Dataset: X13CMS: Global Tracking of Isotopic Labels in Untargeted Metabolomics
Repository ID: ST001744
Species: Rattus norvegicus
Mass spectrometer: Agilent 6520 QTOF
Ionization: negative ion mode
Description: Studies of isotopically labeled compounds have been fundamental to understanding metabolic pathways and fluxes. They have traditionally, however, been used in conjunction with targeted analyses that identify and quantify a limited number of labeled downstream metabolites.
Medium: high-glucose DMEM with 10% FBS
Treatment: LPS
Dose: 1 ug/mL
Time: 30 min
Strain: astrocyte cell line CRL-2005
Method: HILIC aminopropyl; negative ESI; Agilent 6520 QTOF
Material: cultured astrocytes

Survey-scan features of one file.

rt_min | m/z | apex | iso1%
0.26 | 131.041 | 2.7e3 | -
0.40 | 248.051 | 3.3e3 | -
0.44 | 263.052 | 4.3e3 | -
0.44 | 262.071 | 2.7e3 | -
0.46 | 130.956 | 2.4e3 | -
0.52 | 287.097 | 2.4e3 | -
0.55 | 180.994 | 2.4e3 | -
0.57 | 344.995 | 2.8e3 | -
0.57 | 380.250 | 2.3e3 | -
0.61 | 253.069 | 3.2e3 | -
0.66 | 235.950 | 2.5e3 | -
0.68 | 263.052 | 3.0e3 | -
0.74 | 257.063 | 2.6e3 | -
0.82 | 255.021 | 2.6e3 | -
0.82 | 132.998 | 2.2e3 | -
0.97 | 310.899 | 3.1e3 | -
1.01 | 195.041 | 3.7e3 | -
1.07 | 255.021 | 2.7e3 | -
1.07 | 185.147 | 2.5e3 | -
1.11 | 285.268 | 3.2e3 | -
1.13 | 293.173 | 2.2e3 | -
1.16 | 277.116 | 3.9e3 | -
1.16 | 353.132 | 2.7e3 | -
1.18 | 210.928 | 3.1e3 | -
1.18 | 132.013 | 2.6e3 | -
1.21 | 287.096 | 2.5e3 | -
1.23 | 194.934 | 4.0e3 | -
1.24 | 100.987 | 2.2e3 | -
1.26 | 365.117 | 2.7e3 | -
1.29 | 383.119 | 2.2e3 | -
1.35 | 253.067 | 3.2e3 | -
1.40 | 248.061 | 2.6e3 | -
1.41 | 194.936 | 3.7e3 | -
1.51 | 681.288 | 9.2e3 | 50
1.51 | 653.294 | 7.4e3 | 44
1.51 | 809.247 | 4.6e3 | 59
1.51 | 675.276 | 4.1e3 | -
1.51 | 891.520 | 3.7e3 | 69
1.51 | 98.972 | 2.4e3 | -
1.51 | 580.331 | 2.2e3 | -
1.51 | 919.551 | 2.2e3 | -
1.52 | 861.372 | 8.3e3 | 48
1.52 | 828.396 | 8.2e3 | -
1.52 | 712.389 | 7.9e3 | 51
1.52 | 812.397 | 7.2e3 | -
1.52 | 1083.424 | 3.7e3 | 64
1.52 | 754.372 | 2.7e3 | -
1.54 | 844.392 | 9.3e3 | 48
1.54 | 760.414 | 9.1e3 | -
1.54 | 728.386 | 8.4e3 | 46
1.54 | 860.385 | 6.9e3 | -
1.54 | 598.273 | 4.2e3 | -
1.54 | 435.280 | 3.3e3 | -
1.54 | 485.066 | 3.1e3 | -
1.54 | 508.275 | 2.4e3 | -
1.55 | 776.407 | 7.1e3 | -
1.55 | 556.259 | 4.9e3 | -
1.55 | 806.415 | 4.7e3 | -
1.55 | 798.370 | 3.7e3 | 68
1.55 | 788.420 | 2.9e3 | -
1.57 | 384.308 | 6.3e3 | -
1.57 | 403.062 | 4.8e3 | -
1.57 | 226.179 | 3.6e3 | -
1.58 | 1003.703 | 8.0e3 | 61
1.58 | 1061.744 | 6.1e3 | -
1.60 | 945.663 | 1.0e4 | 51
1.60 | 311.291 | 9.2e3 | -
1.60 | 445.344 | 5.2e3 | -
1.60 | 965.556 | 4.7e3 | -
1.62 | 235.172 | 1.0e4 | -
1.62 | 829.576 | 9.4e3 | 45
1.62 | 36.967 | 7.5e3 | -
1.62 | 415.302 | 6.9e3 | -
1.62 | 495.241 | 6.7e3 | -
1.62 | 671.136 | 5.9e3 | -
1.62 | 357.295 | 4.3e3 | -
1.63 | 585.503 | 9.7e3 | -
1.63 | 352.317 | 9.2e3 | -
1.63 | 219.173 | 8.7e3 | -
1.63 | 221.054 | 5.6e3 | -
1.63 | 132.996 | 4.1e3 | -
1.65 | 349.272 | 9.0e3 | -
1.65 | 239.060 | 8.6e3 | -
1.65 | 447.325 | 5.7e3 | -
1.65 | 359.164 | 5.3e3 | -
1.65 | 692.312 | 4.4e3 | -
1.65 | 507.152 | 4.3e3 | -
1.66 | 368.312 | 7.0e3 | -
1.66 | 249.038 | 4.4e3 | -
1.66 | 125.096 | 3.8e3 | -
1.68 | 551.135 | 6.5e3 | -
1.68 | 370.326 | 4.3e3 | -
1.68 | 366.156 | 3.3e3 | -
1.68 | 334.144 | 2.7e3 | -
1.69 | 669.429 | 7.0e3 | 46
1.69 | 433.201 | 6.6e3 | -
1.69 | 127.040 | 6.3e3 | -
1.69 | 130.041 | 5.9e3 | -
1.69 | 491.347 | 5.6e3 | -
1.69 | 194.056 | 4.2e3 | -
1.69 | 153.095 | 4.1e3 | -
1.71 | 288.064 | 9.8e3 | -
1.71 | 799.366 | 7.0e3 | -
1.71 | 117.035 | 6.0e3 | -
1.71 | 237.091 | 6.0e3 | -
1.71 | 71.016 | 5.5e3 | -
1.71 | 843.389 | 4.8e3 | 65
1.71 | 271.224 | 2.5e3 | -
1.73 | 132.055 | 4.1e3 | -
1.73 | 159.062 | 4.0e3 | -
1.73 | 195.047 | 3.3e3 | -
1.73 | 372.164 | 3.3e3 | -
1.73 | 261.118 | 3.3e3 | -
1.74 | 465.166 | 6.0e3 | -
1.74 | 384.307 | 4.7e3 | -
1.74 | 353.141 | 3.1e3 | -
1.74 | 386.317 | 2.9e3 | -
1.76 | 379.248 | 5.5e3 | -
1.76 | 171.096 | 4.8e3 | -
1.76 | 148.051 | 4.5e3 | -
1.76 | 223.131 | 4.3e3 | -
1.76 | 447.135 | 4.1e3 | -
1.76 | 250.070 | 3.3e3 | -
1.76 | 65.015 | 3.0e3 | -
1.76 | 261.054 | 2.8e3 | -
1.76 | 344.986 | 2.2e3 | -
1.77 | 159.137 | 8.7e3 | -
1.77 | 894.577 | 8.4e3 | -
1.77 | 99.044 | 7.8e3 | -
1.77 | 181.085 | 7.3e3 | -
1.77 | 93.034 | 5.6e3 | -
1.77 | 121.033 | 5.6e3 | -
1.77 | 203.084 | 4.8e3 | -
1.77 | 113.989 | 4.2e3 | -
1.77 | 81.009 | 4.0e3 | -
1.77 | 140.067 | 3.9e3 | -
1.77 | 153.090 | 3.2e3 | -
1.77 | 217.176 | 2.5e3 | -
1.79 | 111.047 | 1.0e4 | -
1.79 | 143.105 | 6.7e3 | -
1.79 | 129.054 | 6.3e3 | -
1.79 | 129.088 | 3.8e3 | -
1.79 | 57.035 | 3.4e3 | -
1.79 | 127.073 | 2.8e3 | -
1.79 | 382.276 | 2.5e3 | -
1.82 | 794.532 | 9.8e3 | -
1.82 | 249.165 | 9.3e3 | -
1.82 | 816.555 | 9.2e3 | -
1.82 | 101.058 | 7.4e3 | -
1.82 | 116.034 | 6.3e3 | -
1.82 | 115.074 | 5.6e3 | -
1.82 | 806.551 | 5.4e3 | -
1.82 | 100.039 | 5.2e3 | -
1.82 | 100.004 | 3.5e3 | -
1.83 | 238.106 | 8.8e3 | -
1.83 | 232.116 | 7.5e3 | -
1.83 | 147.100 | 6.6e3 | -
1.83 | 201.106 | 5.2e3 | -
1.83 | 221.135 | 4.9e3 | -
1.83 | 137.060 | 4.7e3 | -
1.83 | 433.228 | 4.1e3 | -
1.83 | 164.068 | 3.7e3 | -
1.83 | 421.236 | 3.6e3 | -
1.83 | 40.020 | 3.4e3 | -
1.83 | 932.582 | 2.3e3 | -
1.85 | 544.962 | 9.8e3 | -
1.85 | 644.955 | 9.8e3 | -
1.85 | 1017.672 | 9.7e3 | -
1.85 | 594.958 | 9.7e3 | -
1.85 | 618.337 | 9.1e3 | 47
1.85 | 494.966 | 8.9e3 | -
1.85 | 744.947 | 8.6e3 | -
1.85 | 529.287 | 8.3e3 | -
1.85 | 694.951 | 8.1e3 | -
1.85 | 367.354 | 7.0e3 | -
1.85 | 794.944 | 6.8e3 | -
1.85 | 407.218 | 6.4e3 | -
1.85 | 632.346 | 5.7e3 | -
1.85 | 720.417 | 5.4e3 | -
1.85 | 251.001 | 5.4e3 | -
1.85 | 765.515 | 5.1e3 | -
1.85 | 102.056 | 5.0e3 | -
1.85 | 774.529 | 4.6e3 | 58
1.85 | 369.206 | 4.0e3 | -
1.85 | 395.384 | 3.7e3 | -
1.85 | 772.513 | 3.7e3 | -
1.85 | 732.407 | 3.5e3 | -
1.85 | 595.273 | 3.4e3 | -
1.85 | 702.396 | 3.3e3 | -
1.85 | 680.399 | 3.3e3 | -
1.85 | 425.359 | 3.1e3 | -
1.85 | 614.324 | 3.1e3 | -
1.85 | 788.512 | 2.9e3 | -
1.85 | 212.162 | 2.7e3 | -
1.85 | 1028.664 | 2.5e3 | -
1.85 | 531.292 | 2.5e3 | -
1.85 | 225.010 | 2.5e3 | -
1.87 | 748.515 | 8.8e3 | 57
1.87 | 746.488 | 8.4e3 | -
1.87 | 766.526 | 8.2e3 | 58
